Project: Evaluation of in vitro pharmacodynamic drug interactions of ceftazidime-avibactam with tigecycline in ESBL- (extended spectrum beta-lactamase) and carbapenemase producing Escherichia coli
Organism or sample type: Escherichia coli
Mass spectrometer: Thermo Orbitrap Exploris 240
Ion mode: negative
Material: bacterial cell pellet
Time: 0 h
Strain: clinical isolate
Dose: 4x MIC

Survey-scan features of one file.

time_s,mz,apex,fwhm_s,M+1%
543,656.996,2.5e5,16,-
543,727.018,1.6e5,5,-
543,470.988,1.2e5,18,-
543,196.994,4.7e5,12,-
543,159.078,3.6e5,6,-
543,345.016,2.5e5,16,-
543,529.038,1.5e5,10,-
543,481.983,1.2e5,7,-
544,141.041,1.0e6,6,-
544,241.081,3.7e5,6,-
544,554.007,1.3e5,7,-
544,96.758,1.1e5,4,-
544,116.072,8.0e4,4,-
545,61.988,1.5e6,6,-
545,143.992,9.7e5,22,-
545,388.985,1.2e5,22,-
545,404.999,9.1e4,5,-
545,157.087,8.5e4,7,-
545,323.084,1.1e5,6,-
546,156.912,8.7e4,6,-
547,225.995,1.0e5,17,-
547,387.044,1.8e5,7,-
547,778.088,1.1e5,7,-
547,404.004,1.0e5,11,-
547,141.063,9.8e4,5,-
547,111.020,8.0e4,143,-
548,614.083,4.3e5,8,-
548,696.085,2.0e5,9,-
548,206.039,8.4e4,9,-
549,207.042,1.3e6,21,-
549,203.064,3.0e5,10,-
549,200.054,1.8e5,11,-
549,269.212,1.2e5,187,-
549,234.976,1.1e5,78,-
549,449.074,9.4e4,9,-
549,368.074,1.1e6,10,8
549,286.071,9.6e5,11,-
549,267.118,9.0e5,8,-
549,518.064,1.1e5,11,-
549,263.105,9.4e4,5,-
549,682.070,8.4e4,8,-
549,285.067,7.9e4,5,-
550,354.058,1.3e5,14,-
550,180.023,1.2e5,17,-
550,297.244,8.8e4,42,-
550,272.055,8.5e4,10,-
550,450.077,1.0e6,10,11
550,532.080,6.5e5,9,-
550,119.073,8.9e4,104,-
551,119.017,5.8e5,17,-
551,436.062,1.7e5,13,-
551,266.115,1.4e5,8,-
551,600.067,1.0e5,9,-
551,367.071,8.3e4,11,-
552,121.061,2.5e5,11,-
552,118.051,1.4e5,14,-
552,73.030,4.2e5,50,-
552,76.032,2.4e5,11,-
552,85.030,2.4e5,5,-
552,352.214,2.2e5,19,25
552,266.074,9.6e4,15,-
553,61.988,1.9e6,11,-
553,235.122,9.3e4,17,-
554,221.155,1.4e5,16,-
554,190.052,3.0e5,19,-
554,688.492,1.2e5,11,-
555,140.994,4.1e5,6,-
555,307.068,3.9e5,7,9
555,258.182,3.0e5,6,19
555,585.343,1.2e5,24,57
555,448.150,1.1e5,7,-
556,119.017,7.3e5,4,-
556,85.030,4.1e5,7,-
556,141.040,4.1e5,4,5
556,266.079,2.7e5,14,-
556,367.089,1.9e5,9,16
556,251.059,1.2e5,9,-
556,267.072,1.2e5,11,-
556,167.033,1.0e5,8,-
557,61.988,1.9e6,6,-
557,222.030,2.7e5,13,-
557,303.034,1.4e5,10,-
557,86.000,9.0e4,133,-
557,253.145,8.2e4,16,-
557,179.038,5.1e5,31,-
557,65.015,1.5e5,62,-
557,493.085,9.1e4,9,-
558,323.045,3.2e5,12,-
558,143.992,6.8e5,7,-
558,141.021,4.9e5,9,-
558,141.040,3.8e5,5,-
558,203.023,1.2e5,43,-
559,119.017,6.1e5,9,-
560,61.988,2.1e6,3,-
560,112.986,1.8e5,110,-
560,146.966,7.9e5,4,-
560,425.059,8.2e4,10,-
561,106.041,9.1e4,4,-
564,235.974,1.4e5,148,-
564,170.092,8.9e4,139,-
564,134.047,8.4e4,69,-
564,129.976,2.0e5,17,-
564,267.233,9.5e4,399,-
565,158.939,4.3e5,14,-
565,140.996,1.3e5,5,-
565,61.018,2.1e6,5,-
566,140.994,2.4e5,4,-
567,61.018,2.0e6,4,-
567,141.040,2.4e5,6,-
568,141.014,2.5e5,13,-
568,132.868,4.1e5,10,-
569,156.991,8.2e5,136,5
570,140.994,1.8e5,2,-
570,136.863,1.3e5,10,-
572,127.002,2.2e6,3,-
572,61.018,2.0e6,3,-
573,61.018,2.0e6,4,-
573,141.040,1.8e5,6,-
573,213.017,9.5e4,6,-
573,140.995,8.5e4,4,-
574,83.025,5.2e5,5,-
576,73.030,3.5e5,5,-
576,116.973,1.8e5,17,-
577,140.994,1.5e5,7,-
577,83.025,5.1e5,3,-
578,141.041,8.1e4,7,-
579,83.025,4.9e5,3,-
579,136.863,1.6e5,19,-
580,217.003,2.7e5,146,-
580,119.947,2.2e5,14,-
581,61.018,2.0e6,10,-
581,123.902,3.5e5,41,-
582,83.025,4.6e5,4,-
582,73.030,3.6e5,16,-
582,119.947,2.4e5,26,-
583,182.922,9.2e4,14,-
584,142.020,7.5e5,6,-
584,141.014,1.3e5,21,-
585,140.995,1.0e5,7,-
586,61.018,1.9e6,5,-
586,83.025,5.2e5,6,-
587,77.029,1.7e6,3,-
587,159.032,3.2e5,4,4
587,162.006,1.9e5,6,-
587,179.038,1.5e5,26,10
588,89.025,4.4e5,24,-
588,74.025,3.0e5,6,-
588,320.048,1.3e5,17,-
588,388.074,1.1e5,16,14
588,141.040,1.0e5,3,-
588,77.029,1.8e6,5,-
588,293.029,9.2e4,26,-
588,121.944,8.2e4,39,-
589,142.020,6.8e5,2,-
589,145.062,4.7e5,2,-
590,141.039,9.5e4,5,-
591,140.994,9.1e4,12,-
592,230.040,5.6e5,6,6
593,145.062,1.0e6,6,6
593,142.020,6.5e5,10,-
593,134.866,2.0e5,106,-
593,227.065,3.2e5,7,7
594,180.924,2.5e5,59,-
595,116.973,1.3e5,16,-
595,61.018,1.9e6,2,-
595,91.030,7.9e4,57,-
596,73.030,3.8e5,3,-
597,61.018,1.9e6,3,-
598,136.863,1.8e5,9,-
598,203.023,1.1e5,99,-
598,182.922,9.6e4,30,-
598,61.018,1.9e6,2,-
599,142.021,5.7e5,2,-
599,106.041,1.5e5,2,-
599,141.040,8.3e4,9,-
600,134.865,3.5e5,105,-
600,136.863,1.9e5,13,-
600,130.992,1.2e5,7,-
600,61.018,2.0e6,4,-
600,125.043,3.4e5,7,6
600,140.995,7.9e4,11,-
601,73.030,3.7e5,6,-
603,61.018,2.0e6,3,-
603,83.025,3.8e5,6,-
603,202.026,9.6e4,133,-
603,61.018,2.0e6,4,-
603,132.868,6.9e5,78,-
604,123.902,3.4e5,15,-
605,61.018,1.9e6,3,-
605,108.043,6.1e5,2,-
607,142.020,4.8e5,13,-
607,141.019,2.1e5,3,-
607,125.899,9.1e4,129,-
607,141.022,9.0e4,6,-
608,251.077,2.5e5,4,10
608,250.982,1.3e5,90,-
608,245.060,3.5e5,22,-
610,239.074,9.5e5,6,-
610,190.046,7.3e5,9,3
610,77.029,5.1e5,6,-
610,179.056,1.6e5,26,8
610,282.008,1.1e5,6,-
610,107.039,9.4e4,7,-
610,160.083,1.6e6,22,-
610,291.114,1.7e5,8,-
611,61.018,2.0e6,8,-
611,278.001,1.2e5,28,-
612,73.030,3.7e5,16,-
612,166.001,1.8e5,11,-
612,154.062,9.2e4,30,-
612,127.001,7.5e5,9,-
613,182.922,8.5e4,20,-
614,61.018,1.9e6,2,-
614,83.025,3.6e5,16,-
614,179.038,1.4e5,4,-
615,259.130,1.9e5,7,11
615,141.014,8.4e4,11,-
615,61.018,1.9e6,3,-
616,136.863,1.4e5,6,-
617,61.018,1.9e6,3,-
617,321.050,2.2e5,9,10
618,179.038,1.3e5,3,-
619,155.002,3.4e5,3,-
619,232.925,1.1e5,97,-
620,61.018,2.0e6,6,-
620,377.092,1.0e5,70,-
621,73.030,3.7e5,3,-
621,123.902,3.2e5,14,-
622,136.863,1.4e5,9,-
622,179.038,1.4e5,5,-
622,242.086,9.5e4,62,-
623,61.018,2.0e6,3,-
624,108.043,3.5e5,6,-
624,172.958,2.9e5,88,-
625,142.021,3.7e5,6,-
625,237.062,1.5e5,29,-
628,155.002,4.1e5,6,-
629,160.083,8.8e5,59,-
629,259.130,2.0e5,8,11
630,73.030,3.7e5,4,-
630,256.131,1.5e5,6,13
631,131.035,1.8e5,6,5
634,61.018,1.9e6,2,-
634,73.030,3.8e5,9,-
634,116.929,4.1e5,8,-
634,179.038,1.5e5,13,-
637,61.018,1.9e6,4,-
637,155.002,3.9e5,10,-
639,65.015,1.6e5,12,-
640,61.018,1.9e6,2,-
640,83.025,3.4e5,12,-
640,179.038,1.4e5,6,-
641,61.018,1.9e6,22,-
642,123.902,3.1e5,21,-
644,142.020,2.7e5,5,-
645,136.863,1.2e5,4,-
646,73.030,3.9e5,9,-
647,134.895,3.6e5,2,-
647,142.020,2.6e5,40,-
647,179.038,1.4e5,4,9
649,136.863,1.1e5,4,-
649,131.035,2.7e5,7,-
650,73.030,4.0e5,9,-
650,155.002,4.2e5,13,-
651,116.929,4.4e5,10,-
653,123.902,2.9e5,6,-
654,131.035,3.5e5,5,-
654,136.863,1.0e5,4,-
655,172.958,2.7e5,14,-
655,410.564,1.4e5,6,38
657,61.018,1.8e6,2,-
657,245.114,1.4e5,6,16
658,134.895,5.1e5,7,-
658,288.120,2.7e5,6,14
659,116.929,5.2e5,6,-
659,131.035,3.8e5,15,8
660,278.019,1.5e5,74,-
661,249.055,5.5e5,7,8
661,127.001,4.8e5,28,-
662,155.002,4.4e5,10,-
662,276.023,3.9e5,95,-
662,136.863,1.4e5,9,-
662,141.019,1.0e5,4,-
664,61.018,1.9e6,7,-
664,73.030,4.1e5,8,-
665,179.038,1.5e5,21,-
665,61.018,1.8e6,4,-
667,61.018,1.8e6,4,-
667,83.025,3.4e5,13,-
667,136.863,1.2e5,6,-
668,134.895,5.9e5,5,-
668,132.868,4.7e5,6,-
669,155.002,4.7e5,12,-
670,179.038,1.5e5,2,-
672,235.954,8.5e4,11,-
672,313.931,8.0e4,52,-
674,61.018,2.1e6,4,-
674,73.030,4.4e5,15,5
674,131.035,2.6e5,24,-
674,410.062,1.0e5,13,17
675,155.002,6.2e5,26,-
675,83.025,4.7e5,31,-
675,65.015,2.5e5,70,-
675,106.041,2.4e5,3,-
675,350.041,8.5e4,12,-
675,328.059,1.1e6,9,12
675,406.002,5.3e5,4,14
675,653.139,5.0e5,5,25
675,307.075,3.6e5,6,-
675,344.033,3.1e5,10,12
675,428.059,3.0e5,10,14
675,635.142,2.5e5,6,24
675,613.160,2.1e5,5,25
675,675.121,1.7e5,8,24
675,179.038,1.7e5,20,-
675,347.053,1.1e5,7,-
675,288.066,1.1e5,6,17
675,325.991,9.2e4,4,-
675,76.520,8.7e4,6,-
675,657.125,8.6e4,8,40
676,245.114,1.9e6,5,10
676,272.089,2.9e5,6,14
676,187.025,2.1e5,4,-
676,356.172,8.4e4,9,-
677,121.030,1.5e5,84,-
677,332.147,1.4e5,5,22
677,89.024,4.4e5,74,-
677,444.033,9.0e4,10,19
678,134.895,1.3e6,2,-
678,309.109,1.6e5,5,17
679,664.117,1.6e5,6,21
679,169.877,5.5e5,5,-
679,158.912,2.4e5,4,-
679,160.912,2.3e5,4,-
679,171.874,1.7e5,5,-
679,169.875,1.7e5,4,-
680,167.878,5.7e5,5,-
680,106.041,2.0e5,3,-
680,125.900,1.5e5,190,-
680,235.954,9.1e4,8,-
680,123.902,3.4e5,205,-
680,110.985,8.6e4,8,-
680,117.929,8.2e4,12,-
681,116.929,6.5e5,28,-
682,146.966,1.1e6,6,-
682,272.883,2.2e5,8,-
682,250.982,1.3e5,6,-
682,134.047,8.5e4,11,-
682,89.024,3.6e5,3,-
682,208.935,1.8e5,8,-
683,245.060,1.2e5,5,-
685,231.024,2.6e5,4,7
685,106.041,2.0e5,4,-
685,744.105,1.4e5,6,23
685,250.031,8.3e4,5,-
685,134.865,2.2e5,33,-
686,128.035,3.9e5,2,-
686,136.863,1.2e5,11,-
686,662.603,1.0e5,5,-
686,133.992,8.1e4,8,-
687,540.054,1.6e6,6,16
687,132.868,4.4e5,19,-
687,73.568,1.1e5,5,-
687,102.056,5.6e5,3,8
687,134.866,1.4e5,16,-
687,406.002,1.1e5,6,-
687,387.225,1.0e5,5,-
688,306.040,1.5e5,8,-
688,237.062,8.5e4,9,-
689,809.154,2.8e5,5,30
689,831.137,1.4e5,6,34
689,814.171,9.0e4,4,-
689,183.971,1.8e6,4,5
689,78.959,8.4e4,7,-
690,403.556,2.0e6,8,29
690,250.988,5.5e5,8,-
690,168.028,5.3e5,7,-
690,337.063,3.7e5,6,11
690,165.960,2.4e5,8,-
690,184.971,1.9e5,8,15
690,808.118,1.4e5,6,32
690,205.995,1.1e5,8,-
690,181.976,9.4e4,8,-
690,145.051,8.7e4,11,-
690,245.971,1.9e6,8,4
690,128.035,1.6e6,6,6
690,315.081,1.5e6,5,12
690,102.056,9.9e5,4,-
690,133.052,9.2e5,5,-
690,320.098,8.7e5,5,6
690,150.059,8.0e5,5,-
690,187.984,5.4e5,8,-
690,106.070,4.7e5,5,-
690,158.939,4.4e5,46,-
690,191.020,4.2e5,8,7
690,331.055,3.7e5,6,11
690,133.014,3.6e5,19,-
690,201.981,3.4e5,8,8
690,336.072,2.4e5,5,-
690,353.037,2.3e5,6,11
